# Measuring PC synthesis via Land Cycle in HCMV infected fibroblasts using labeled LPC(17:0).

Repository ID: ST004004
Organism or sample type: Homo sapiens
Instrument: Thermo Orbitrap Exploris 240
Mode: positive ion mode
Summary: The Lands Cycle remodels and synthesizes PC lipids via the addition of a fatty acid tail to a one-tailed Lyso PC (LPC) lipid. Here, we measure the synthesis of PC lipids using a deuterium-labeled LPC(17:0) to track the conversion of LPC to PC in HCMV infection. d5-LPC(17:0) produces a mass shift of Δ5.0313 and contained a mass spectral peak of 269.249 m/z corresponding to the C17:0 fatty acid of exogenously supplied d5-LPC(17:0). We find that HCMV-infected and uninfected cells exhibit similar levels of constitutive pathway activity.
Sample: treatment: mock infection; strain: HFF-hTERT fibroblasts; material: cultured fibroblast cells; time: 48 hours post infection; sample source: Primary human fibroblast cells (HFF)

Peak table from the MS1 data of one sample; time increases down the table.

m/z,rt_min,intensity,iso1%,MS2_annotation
269.0994,4.65,2.5e6,18,
242.2478,4.72,2.3e6,18,
650.4392,4.91,3.7e6,32,
676.4547,5.03,3.0e6,38,
257.2667,5.04,1.2e7,-,
256.2633,5.07,7.0e7,-,
511.5195,5.07,2.2e6,37,
278.2454,5.07,2.2e6,18,
258.2701,5.07,9.0e5,7,
524.3709,5.14,4.4e6,31,LPC 18:0; C26H54NO7P [M+H]+
482.3241,5.14,8.9e5,-,
369.2999,5.16,1.0e6,23,C22H41O4+
530.4414,5.17,1.6e6,-,
353.2663,5.18,1.3e6,22,
313.2737,5.18,8.8e5,19,
282.2791,5.24,3.6e6,19,
270.2791,5.26,7.4e6,18,
413.3238,5.35,9.7e5,27,
339.2869,5.55,9.4e5,23,
567.5821,5.58,2.4e6,43,
284.2946,5.59,8.3e7,19,
306.2767,5.60,2.4e6,23,
365.3026,5.65,9.0e5,30,
381.2976,5.66,7.6e6,22,
341.3050,5.66,4.5e6,22,
359.3156,5.66,4.0e6,21,
312.3261,5.69,1.4e6,23,
825.6775,5.73,1.1e6,52,
883.7193,5.77,9.7e5,55,
401.3415,5.78,1.8e6,32,
748.5489,5.79,1.3e6,51,
492.4046,5.92,1.9e7,32,
478.3890,5.92,4.2e6,37,
450.3577,5.92,2.1e6,33,
798.5887,5.92,8.9e5,54,
464.3733,5.92,8.6e5,30,
750.5647,5.92,8.1e5,-,
391.2843,5.93,3.7e7,27,
413.2662,5.93,8.7e6,28,
279.1590,5.93,2.3e6,17,
